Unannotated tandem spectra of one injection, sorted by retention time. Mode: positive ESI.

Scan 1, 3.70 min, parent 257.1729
139.114 13
233.042 7
235.047 10
235.998 10
243.055 6
255.151 7
257.175 100

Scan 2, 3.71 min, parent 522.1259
89.055 6
95.081 8
103.072 6
119.085 8
127.037 6
145.045 9
175.116 7
203.025 6
231.052 6
274.069 100
275.076 14
276.077 13
519.060 7
522.121 64

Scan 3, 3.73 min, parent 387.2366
117.091 1
129.053 1
176.981 1
207.064 1
231.114 1
245.140 1
261.136 1
305.112 1
306.160 1
309.127 1
311.293 1
368.080 1
385.223 1
387.237 100

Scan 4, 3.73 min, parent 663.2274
91.033 9
93.063 27
121.099 47
127.034 9
128.042 9
149.094 100
225.083 10
234.146 12
293.065 14
353.196 14
361.089 22
467.249 10
661.320 16
661.391 11

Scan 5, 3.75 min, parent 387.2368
79.049 1
131.031 1
143.084 1
157.099 1
197.092 1
229.140 1
231.135 1
249.165 1
289.100 1
294.144 1
357.114 1
375.010 1
385.217 1
387.236 100

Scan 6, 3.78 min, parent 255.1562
91.049 7
152.054 10
180.122 8
197.168 8
213.010 7
221.029 6
255.153 100

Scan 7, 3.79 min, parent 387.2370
90.058 4
179.986 5
229.135 3
230.151 3
249.216 3
261.115 6
265.147 5
273.119 4
275.203 3
293.052 3
325.113 3
340.117 3
385.271 5
387.236 100

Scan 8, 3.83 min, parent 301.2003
95.083 11
124.949 5
133.100 7
175.075 5
178.051 6
188.109 5
213.161 7
223.022 6
235.147 8
244.993 6
257.160 6
275.116 9
297.122 8
301.201 100

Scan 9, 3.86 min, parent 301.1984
81.070 13
91.042 15
99.975 12
141.122 17
161.134 19
177.175 18
193.119 12
200.101 15
232.093 17
241.028 12
285.125 13
288.107 14
293.753 13
301.197 100

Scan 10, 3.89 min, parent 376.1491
128.993 4
130.064 17
191.038 4
193.102 4
206.045 4
215.048 6
231.078 4
299.056 5
308.073 4
335.177 6
341.131 5
362.157 6
363.157 5
376.147 100

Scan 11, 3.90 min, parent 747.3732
368.681 13
375.179 15
376.151 19
383.681 100
384.183 22
496.212 29
609.314 14
692.364 17
704.379 27
722.384 25
723.407 13
732.368 33
744.438 12
747.375 33

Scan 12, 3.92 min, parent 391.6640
81.059 17
89.057 15
178.043 13
188.984 15
231.169 20
235.090 17
250.098 25
280.009 14
360.125 18
369.155 14
382.181 18
382.660 23
389.243 19
391.663 100

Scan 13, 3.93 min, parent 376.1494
130.061 15
131.066 7
178.053 3
207.053 6
212.110 3
235.050 4
255.098 4
284.934 3
289.113 4
359.185 3
362.153 4
363.156 4
367.139 3
376.150 100

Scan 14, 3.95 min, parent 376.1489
130.043 8
130.064 19
168.110 5
170.058 7
209.090 9
227.036 5
232.085 6
238.083 6
243.051 6
250.056 6
264.102 6
304.818 8
331.832 9
376.153 100

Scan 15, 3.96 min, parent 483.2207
154.085 7
159.021 9
201.119 5
205.026 7
215.182 9
217.197 6
225.048 7
232.045 6
257.162 6
293.097 8
315.127 7
356.146 10
411.092 6
483.221 100

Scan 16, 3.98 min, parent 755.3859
137.096 11
152.997 7
165.089 100
166.099 15
205.046 7
293.094 9
345.068 19
346.068 27
395.277 9
443.130 8
444.133 15
489.316 33
490.337 15
507.335 14

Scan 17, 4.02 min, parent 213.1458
100.073 25
133.084 6
135.113 9
176.995 6
213.149 100

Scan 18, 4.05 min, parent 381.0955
188.992 14
206.056 8
209.113 12
246.112 14
261.000 8
271.143 8
274.171 8
305.114 10
348.063 9
366.067 9
366.082 13
367.176 8
381.098 100

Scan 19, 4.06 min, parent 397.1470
79.049 14
117.087 9
192.029 10
193.102 16
199.157 13
202.114 11
217.068 10
231.063 16
239.049 14
261.098 9
325.134 27
374.166 10
394.680 10
397.150 100

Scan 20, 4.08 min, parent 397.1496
117.091 16
121.066 8
161.105 8
181.031 8
187.061 10
234.174 7
271.071 8
325.127 32
336.147 8
356.154 8
359.114 7
379.263 7
381.283 9
397.148 100

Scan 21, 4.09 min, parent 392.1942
99.041 100
103.070 7
158.991 9
167.022 6
177.013 8
201.004 10
231.125 10
265.057 7
309.117 8
321.050 7
341.185 5
345.068 6
390.226 7
392.198 7

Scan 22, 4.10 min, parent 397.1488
124.117 7
233.060 7
243.875 7
253.081 7
263.011 7
269.998 7
289.337 12
325.129 12
327.020 10
363.064 12
364.199 7
365.182 8
367.944 10
397.148 100

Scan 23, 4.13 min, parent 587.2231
117.067 30
159.115 100
160.119 18
177.125 57
181.044 12
183.117 15
195.117 12
201.130 14
267.127 13
371.153 19
389.160 33
407.172 29
584.272 16
584.369 12

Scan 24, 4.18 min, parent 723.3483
133.059 12
161.132 17
193.104 14
233.157 14
255.224 12
265.075 10
290.179 11
307.195 17
377.177 10
381.230 100
382.237 18
383.266 13
403.289 13
420.138 16

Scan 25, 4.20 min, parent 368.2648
101.056 100
101.090 8
103.056 8
119.074 10
167.053 6
183.087 10
191.018 11
197.106 8
266.110 8
346.982 7
351.241 15
351.265 11
358.061 10
358.155 7

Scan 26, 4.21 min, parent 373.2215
150.024 2
180.074 3
187.017 3
189.071 2
211.063 6
239.032 2
243.044 3
257.111 3
293.135 3
318.123 4
325.126 13
327.140 2
361.173 3
373.221 100

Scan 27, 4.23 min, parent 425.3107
115.072 30
117.087 96
119.095 15
137.095 11
175.129 100
233.173 40
234.183 26
251.155 17
257.084 12
296.188 16
367.263 15
402.114 12
423.234 39
425.305 60

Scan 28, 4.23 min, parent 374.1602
159.057 28
159.128 24
175.134 21
178.023 21
191.063 23
211.061 74
219.052 26
244.058 20
252.089 41
275.051 21
325.120 100
331.123 19
333.108 27
365.073 24

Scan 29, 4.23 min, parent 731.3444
150.077 3
167.108 3
259.082 3
323.258 3
428.156 3
431.233 3
454.211 3
457.204 3
569.301 9
576.741 3
633.250 3
704.567 3
728.419 3
731.347 100

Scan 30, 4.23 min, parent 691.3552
159.114 11
202.130 11
229.135 16
258.147 18
269.173 100
270.177 25
349.238 23
350.226 13
414.238 11
431.237 13
493.278 11
511.284 14
512.299 13
662.932 11

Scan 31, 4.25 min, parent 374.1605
131.004 48
150.028 38
177.049 24
178.004 26
182.028 29
195.001 26
211.059 100
217.040 37
293.134 35
305.108 31
325.120 86
331.128 35
333.114 52
365.154 38

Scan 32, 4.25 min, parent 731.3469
127.034 10
193.119 8
238.196 9
269.185 9
297.106 8
365.104 8
374.178 10
381.127 8
451.231 8
493.154 8
569.297 14
570.294 13
729.318 8
731.351 100

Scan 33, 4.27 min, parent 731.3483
121.098 6
193.091 6
221.080 6
222.083 7
350.236 5
351.143 5
421.134 7
483.339 6
569.289 13
570.297 7
641.314 5
728.409 7
729.405 5
731.349 100

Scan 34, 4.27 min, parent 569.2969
123.076 8
212.092 9
253.137 7
269.991 8
283.118 8
331.104 8
347.073 7
409.146 9
411.069 7
508.450 8
547.499 7
566.325 7
567.273 17
569.292 100

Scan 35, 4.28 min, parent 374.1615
177.139 5
211.062 6
212.128 5
229.096 6
237.094 8
244.096 25
252.098 10
293.135 14
318.116 18
325.125 100
326.129 9
333.124 14
365.160 5
374.164 33

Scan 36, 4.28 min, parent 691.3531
149.096 7
161.130 6
173.046 7
269.176 100
270.177 27
275.202 6
349.237 8
367.204 7
395.208 9
413.198 7
413.225 13
431.233 14
511.287 12
575.272 7

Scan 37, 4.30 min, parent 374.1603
146.095 9
237.088 13
244.094 29
250.095 8
251.097 9
252.096 9
257.102 10
287.112 15
293.137 21
325.123 73
333.122 23
365.153 16
372.265 12
374.164 100

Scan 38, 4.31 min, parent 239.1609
89.055 12
109.096 7
117.076 7
121.993 6
159.979 10
161.008 8
177.166 7
190.999 7
195.076 12
196.061 10
232.133 8
234.091 7
237.047 7
239.165 100

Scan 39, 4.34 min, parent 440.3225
115.071 60
117.087 100
175.132 35
189.130 13
206.043 13
224.090 17
231.158 22
233.174 31
240.023 15
291.226 17
346.073 15
354.978 15
425.317 39
440.322 57

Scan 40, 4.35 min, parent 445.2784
161.133 1
213.104 1
215.031 1
223.031 1
237.145 1
240.994 1
293.026 1
346.058 1
349.116 1
360.237 1
386.157 1
425.309 2
443.263 3
445.277 100

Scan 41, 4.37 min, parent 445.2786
115.074 1
117.083 1
121.098 1
167.067 1
173.113 1
176.134 1
233.083 1
255.230 1
320.080 1
347.103 1
383.144 1
425.320 2
443.258 2
445.279 100

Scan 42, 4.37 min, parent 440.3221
101.093 15
115.073 90
117.088 100
175.131 41
231.154 19
231.175 18
233.176 42
289.194 14
291.217 28
346.059 17
347.082 17
423.294 30
425.308 26
440.325 77

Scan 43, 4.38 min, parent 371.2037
133.053 11
167.076 8
177.118 12
185.083 8
221.086 9
244.064 8
272.182 8
307.096 7
342.086 8
351.180 11
360.090 11
364.089 8
369.232 8
371.204 100

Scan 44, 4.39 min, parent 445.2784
81.028 2
115.076 1
117.090 1
145.099 1
207.016 1
234.221 1
268.128 1
333.257 1
337.138 1
343.161 1
375.165 1
425.322 2
438.198 1
445.280 100

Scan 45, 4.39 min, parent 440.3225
115.073 30
117.081 21
117.098 21
135.098 12
173.113 18
175.134 100
231.160 28
233.175 26
348.267 13
382.187 11
405.289 16
423.284 18
438.094 14
440.322 83

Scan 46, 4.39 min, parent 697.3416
173.129 6
199.062 6
302.071 6
337.187 9
370.280 8
411.107 7
453.344 6
469.208 39
473.233 6
506.317 6
509.554 6
555.312 6
637.843 6
697.338 100

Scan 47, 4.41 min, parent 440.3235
99.079 26
115.071 36
117.087 100
171.045 18
173.098 15
175.137 56
193.143 19
233.176 40
397.091 23
404.197 15
423.299 20
425.310 19
438.150 17
440.320 60

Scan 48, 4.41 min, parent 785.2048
143.009 11
208.043 16
269.191 14
307.104 13
381.065 25
382.065 25
396.075 35
397.082 30
411.102 100
412.105 20
413.110 13
429.019 11
493.096 11
747.303 16

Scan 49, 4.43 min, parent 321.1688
98.969 9
175.129 5
195.064 6
201.043 5
237.903 5
241.092 9
245.069 5
251.159 6
261.971 4
265.152 5
273.070 6
286.052 4
321.167 100

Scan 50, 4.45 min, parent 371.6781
261.122 3
262.132 4
315.093 4
326.663 10
327.663 4
340.662 9
341.177 4
343.080 4
349.663 15
350.172 5
354.171 3
360.077 4
362.683 7
371.679 100

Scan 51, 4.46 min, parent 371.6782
163.071 4
199.025 4
299.056 5
315.088 8
327.053 8
340.657 6
343.082 60
344.087 11
349.664 9
357.098 7
358.109 8
360.104 5
362.670 5
371.677 100

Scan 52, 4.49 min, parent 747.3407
145.106 8
315.090 8
325.047 9
343.079 42
346.065 8
347.090 9
373.134 100
374.132 35
421.133 8
437.113 9
443.127 9
619.258 25
661.255 17
747.337 54

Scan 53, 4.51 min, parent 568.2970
99.039 100
100.046 10
187.110 9
189.165 8
205.103 7
231.122 11
333.086 12
347.169 25
348.177 9
368.123 8
467.099 7
471.230 7
484.050 8
568.299 64

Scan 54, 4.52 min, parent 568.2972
85.023 10
89.056 13
99.041 100
119.048 10
167.070 12
243.162 10
347.165 25
381.127 13
387.207 12
433.095 11
483.223 12
492.194 9
505.656 13
568.297 71

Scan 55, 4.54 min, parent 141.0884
79.048 11
81.065 88
82.066 4
109.062 57
120.046 6
127.074 5
141.088 100

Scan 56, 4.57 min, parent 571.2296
109.026 2
115.050 4
117.066 10
127.034 2
147.053 4
159.115 26
160.116 2
177.126 9
183.119 2
305.164 4
323.176 28
324.179 12
569.305 2
571.229 100

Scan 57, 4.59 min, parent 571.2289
117.066 8
127.035 3
147.054 4
159.115 20
160.118 4
177.126 5
231.050 1
305.162 2
323.176 20
324.183 6
389.163 1
527.240 2
569.296 12
571.229 100

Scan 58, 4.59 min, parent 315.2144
105.031 50
144.075 62
179.061 72
198.139 59
201.083 100
203.105 44
208.147 59
217.070 59
223.091 53
277.134 50
299.082 69
313.200 56

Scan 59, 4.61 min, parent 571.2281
85.024 3
105.011 4
117.065 7
127.036 2
145.046 2
159.113 16
177.124 8
305.164 3
323.175 18
324.179 11
389.159 2
487.236 3
569.291 52
571.229 100

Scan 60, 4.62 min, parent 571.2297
117.064 12
159.113 23
160.118 9
168.093 6
177.124 10
274.110 6
287.240 6
303.070 6
306.168 6
323.172 21
449.939 6
479.262 14
569.297 100
571.233 94

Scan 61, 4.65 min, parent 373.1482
195.013 10
204.039 10
227.047 17
261.069 12
292.125 16
302.137 12
316.119 11
327.212 15
342.073 13
343.085 25
355.263 12
360.074 14
360.102 10
373.153 100

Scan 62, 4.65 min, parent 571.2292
95.079 4
159.113 8
290.113 5
323.175 6
479.264 6
569.293 100
571.233 18

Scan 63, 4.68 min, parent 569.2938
87.046 10
127.033 9
177.115 9
179.098 9
241.074 9
301.193 9
397.118 11
402.143 9
423.015 15
430.164 9
451.248 9
460.199 9
479.259 11
569.294 100

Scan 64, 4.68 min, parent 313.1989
121.064 7
121.099 6
131.008 7
131.045 6
135.000 5
182.110 6
202.098 6
213.144 5
258.219 6
291.024 8
295.232 6
295.888 5
311.162 14
313.200 100

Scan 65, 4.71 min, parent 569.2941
98.979 13
115.033 10
121.095 12
217.039 13
248.078 11
255.110 14
269.116 9
319.236 10
366.928 10
376.990 13
550.224 10
567.193 11
567.277 24
569.292 100

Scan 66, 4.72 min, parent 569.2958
151.081 13
223.058 9
247.170 10
290.063 9
303.028 9
362.103 10
439.688 9
464.199 10
471.223 9
495.969 9
527.018 10
548.867 9
567.281 15
569.297 100

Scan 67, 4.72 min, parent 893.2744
127.034 18
145.046 28
271.086 12
307.096 11
345.062 43
346.066 19
346.162 11
367.191 10
432.152 12
443.134 100
444.139 42
552.742 12
605.977 13
751.699 10

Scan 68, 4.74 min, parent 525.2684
115.037 11
133.083 24
139.113 15
175.128 11
191.179 11
265.122 11
277.217 100
278.213 22
337.113 14
390.052 14
408.068 11
444.181 11
465.138 10
489.064 13

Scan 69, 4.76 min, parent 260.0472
158.020 17
159.022 11
186.030 12
187.027 16
195.031 29
209.009 13
223.061 50
224.065 100
225.046 83
226.042 63
227.036 47
243.005 10
253.024 11
260.048 44

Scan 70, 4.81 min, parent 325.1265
101.022 6
133.078 6
175.092 6
185.133 4
211.011 6
211.095 7
215.039 4
279.018 7
301.100 5
311.231 4
315.047 11
318.024 6
323.146 8
325.128 100

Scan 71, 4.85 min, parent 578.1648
224.027 7
277.228 6
297.075 6
342.064 6
349.241 13
357.050 5
357.107 6
362.063 7
371.063 43
379.073 12
386.085 27
395.091 6
401.106 6
578.165 100

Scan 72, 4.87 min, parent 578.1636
165.057 12
199.074 10
231.205 16
259.200 10
276.221 10
349.262 13
350.239 9
351.255 17
371.068 26
379.067 9
386.086 19
395.104 10
417.051 16
578.165 100

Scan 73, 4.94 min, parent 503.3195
102.062 3
117.087 6
175.130 3
202.990 3
211.093 3
211.129 3
332.084 3
350.913 2
357.136 2
443.056 2
481.071 3
495.211 3
501.300 5
503.320 100

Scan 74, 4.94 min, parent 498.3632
115.074 42
117.088 81
118.090 21
175.134 33
182.119 13
231.165 13
233.169 28
349.252 17
357.237 13
374.659 13
445.135 13
451.722 14
463.336 23
498.366 100

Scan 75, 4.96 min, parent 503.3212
175.129 1
195.041 1
221.141 2
246.048 2
313.148 1
347.146 2
373.167 1
427.019 2
457.013 2
479.098 2
482.238 2
483.361 1
490.086 2
503.321 100

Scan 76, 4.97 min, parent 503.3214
85.027 2
89.055 1
233.174 2
306.052 1
335.032 1
336.060 1
374.661 1
401.883 1
446.231 1
466.399 1
483.367 1
500.370 1
501.248 2
503.320 100

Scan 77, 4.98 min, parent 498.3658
115.073 47
117.083 17
173.115 17
175.130 100
229.150 12
231.156 15
233.175 17
233.209 30
251.166 23
289.204 13
291.220 31
344.097 15
483.367 18
498.364 94

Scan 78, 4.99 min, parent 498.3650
115.075 63
117.087 59
175.131 56
176.139 12
221.152 16
231.175 13
233.179 21
251.166 19
268.989 17
287.142 15
343.112 13
377.208 13
425.312 17
498.368 100

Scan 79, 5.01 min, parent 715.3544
258.009 7
267.149 7
275.037 8
317.086 9
325.103 8
373.651 8
493.136 7
553.304 8
554.300 11
577.247 9
677.232 8
712.328 9
713.457 14
715.350 100

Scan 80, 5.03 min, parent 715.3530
105.067 12
163.061 10
301.083 10
351.252 12
385.129 10
419.176 10
524.056 10
553.291 27
607.250 11
643.364 10
712.349 16
713.212 10
713.451 10
715.350 100

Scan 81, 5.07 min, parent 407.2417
144.909 8
184.076 7
213.048 7
217.140 6
225.074 13
293.133 7
297.039 8
305.107 10
353.201 9
364.039 8
382.902 6
384.128 8
405.226 9
407.241 100

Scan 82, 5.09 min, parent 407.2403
97.032 9
101.057 14
102.962 8
131.014 8
131.081 8
233.024 8
251.082 9
265.093 10
266.035 9
321.993 12
325.170 8
355.828 9
371.179 10
407.239 100

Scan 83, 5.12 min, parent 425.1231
205.051 10
209.061 10
213.132 8
233.132 8
234.071 9
249.075 9
263.075 8
337.034 8
341.094 7
395.074 13
396.876 7
423.049 8
423.286 9
425.125 100

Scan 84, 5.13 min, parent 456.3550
117.089 100
163.111 10
175.129 43
200.965 9
233.156 18
265.201 10
274.910 9
306.042 10
323.246 10
361.146 13
436.279 10
439.333 59
441.327 12
456.353 59

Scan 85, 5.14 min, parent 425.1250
109.100 19
135.116 35
140.065 19
223.013 23
232.133 30
233.012 41
260.069 25
263.058 74
277.963 31
280.056 35
285.105 22
330.135 21
406.747 21
425.120 100

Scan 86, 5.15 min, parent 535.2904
167.016 4
211.127 5
269.098 4
289.253 4
307.146 6
352.255 4
364.710 4
366.860 6
375.051 6
387.088 5
445.113 4
465.167 5
533.382 4
535.290 100

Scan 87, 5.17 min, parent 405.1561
167.073 7
183.023 9
211.025 12
226.048 17
241.072 49
242.069 11
253.085 6
373.095 7
385.184 13
385.698 7
391.138 7
403.140 16
403.172 14
405.159 100

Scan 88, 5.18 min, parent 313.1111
117.996 5
132.977 4
151.026 5
169.124 4
180.960 4
182.974 4
253.089 4
255.068 6
268.077 5
269.073 5
277.082 4
282.050 4
298.085 19
313.108 100

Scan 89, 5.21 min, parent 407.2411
136.992 14
151.037 13
241.071 17
269.024 13
270.097 11
302.128 10
326.923 13
333.867 10
358.025 13
368.099 13
371.128 9
389.171 11
405.155 23
407.240 100

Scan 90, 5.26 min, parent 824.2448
395.076 22
401.072 5
410.100 11
425.122 100
426.127 18
623.180 4

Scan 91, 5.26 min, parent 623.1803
312.063 5
371.071 5
372.050 5
386.046 5
392.066 8
400.081 6
401.074 46
409.082 8
411.077 7
416.095 14
425.118 8
431.123 6
616.181 4
623.180 100

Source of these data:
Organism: Citrus sinensis
MS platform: maXis 4G
Run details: material: leaf; extract: ethanol (100%)
Data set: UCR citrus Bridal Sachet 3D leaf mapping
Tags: citrus, orange, HLB, greening, leaf
